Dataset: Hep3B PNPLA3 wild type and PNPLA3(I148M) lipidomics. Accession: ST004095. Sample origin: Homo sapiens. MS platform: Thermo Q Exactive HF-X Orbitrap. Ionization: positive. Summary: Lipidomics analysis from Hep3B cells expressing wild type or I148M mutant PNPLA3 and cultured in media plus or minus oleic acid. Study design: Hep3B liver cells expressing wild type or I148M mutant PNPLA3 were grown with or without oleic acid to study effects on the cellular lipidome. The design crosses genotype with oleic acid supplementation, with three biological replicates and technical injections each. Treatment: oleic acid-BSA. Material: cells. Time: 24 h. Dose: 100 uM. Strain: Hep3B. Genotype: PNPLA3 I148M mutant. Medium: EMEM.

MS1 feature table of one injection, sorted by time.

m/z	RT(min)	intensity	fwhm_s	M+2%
962.8162	20.04	5.6e6	15	-
547.4715	20.04	2.4e6	4	-
917.7986	20.04	2.3e6	6	-
1447.0340	20.04	1.7e6	5	-
881.6993	20.04	1.6e6	4	-
1477.0738	20.05	5.5e6	14	-
865.7255	20.05	5.1e6	7	-
891.7407	20.05	2.7e6	4	-
1718.5138	20.05	1.6e6	5	-
760.5834	20.05	1.5e6	5	-
891.7837	20.05	1.3e6	7	-
540.4470	20.05	1.3e6	6	-
587.5028	20.07	2.3e6	4	-
988.8307	20.07	2.1e6	12	-
723.6013	20.07	2.0e6	8	-
666.6583	20.07	1.8e6	23	-
1501.0804	20.07	1.7e6	5	-
1768.5371	20.08	4.8e6	13	-
1006.8417	20.08	3.7e6	6	-
971.7460	20.08	3.3e6	7	-
746.6582	20.08	2.4e6	6	-
945.7303	20.10	7.8e6	7	40
966.8442	20.10	3.7e6	6	-
679.5658	20.10	3.1e6	5	-
482.4051	20.10	1.6e6	8	-
1836.5282	20.11	3.1e6	5	101
1794.5531	20.11	2.9e6	12	-
231.1957	20.13	3.2e6	7	-
231.2026	20.13	3.0e6	5	-
231.4466	20.13	1.9e6	6	-
203.6155	20.13	1.7e6	5	-
992.8561	20.13	1.4e6	5	-
916.6301	20.14	6.8e6	6	-
214.3748	20.14	5.1e6	5	-
965.8286	20.14	3.5e6	5	-
933.7893	20.14	3.2e6	6	-
919.7141	20.14	2.9e6	9	-
1811.5119	20.14	2.6e6	5	-
658.5091	20.14	1.8e6	7	-
203.5041	20.14	1.7e6	4	-
1052.8658	20.14	1.5e6	9	-
651.5338	20.16	8.4e6	4	-
599.5026	20.16	6.0e6	4	-
881.7546	20.16	5.5e6	8	-
1883.5993	20.16	5.0e6	5	80
940.8258	20.16	1.7e6	7	-
231.4531	20.16	1.7e6	8	-
1026.8461	20.17	8.3e6	5	-
1704.5118	20.19	7.1e6	5	-
1710.5405	20.20	4.8e6	7	-
1635.5217	20.22	8.0e6	4	-
214.3769	20.22	7.9e6	15	-
212.4391	20.22	2.7e6	9	-
212.4443	20.22	2.4e6	7	-
841.5847	20.23	6.7e6	8	-
856.0478	20.23	6.1e6	7	-
868.2570	20.23	5.8e6	6	-
842.5767	20.23	3.2e6	6	-
212.1937	20.23	3.0e6	9	-
875.8655	20.25	8.4e6	5	-
883.4165	20.25	5.9e6	8	-
827.7097	20.25	4.9e6	7	-
218.6920	20.25	3.8e6	12	-
857.7581	20.25	3.4e6	15	-
218.6981	20.25	3.3e6	14	-
218.9432	20.25	2.9e6	9	-
831.7407	20.26	2.9e6	8	-
212.1884	20.26	2.9e6	9	-
302.7934	20.26	2.4e6	16	-
1601.4600	20.29	7.2e6	5	72
339.2887	20.29	1.9e6	13	-
225.1961	20.31	2.6e6	10	-
225.2018	20.31	2.3e6	10	-
1807.5689	20.32	5.2e6	6	-
908.7615	20.32	3.5e6	11	-
1833.5820	20.32	3.0e6	5	-
1736.4935	20.32	3.0e6	5	-
858.7591	20.34	3.1e6	10	-
552.5061	20.35	6.8e6	7	-
1763.5155	20.35	2.9e6	6	-
1710.4757	20.35	2.6e6	4	-
861.7717	20.35	1.5e6	5	-
1693.5198	20.37	5.1e6	12	63
1667.5074	20.37	2.5e6	7	-
1770.5585	20.37	2.3e6	5	-
895.7147	20.38	2.7e6	16	-
666.6582	20.38	2.2e6	18	-
231.6997	20.38	1.8e6	3	-
231.9508	20.38	1.7e6	3	-
956.8258	20.40	6.3e6	5	-
909.7868	20.40	6.0e6	6	-
1026.8461	20.40	5.3e6	5	-
927.9288	20.40	4.9e6	3	-
982.8394	20.40	4.5e6	6	-
657.5919	20.40	3.9e6	21	-
947.7445	20.40	3.8e6	5	-
231.7061	20.40	1.8e6	3	-
927.3324	20.40	1.8e6	3	-
883.7737	20.41	5.2e6	6	-
900.8827	20.41	5.1e6	8	-
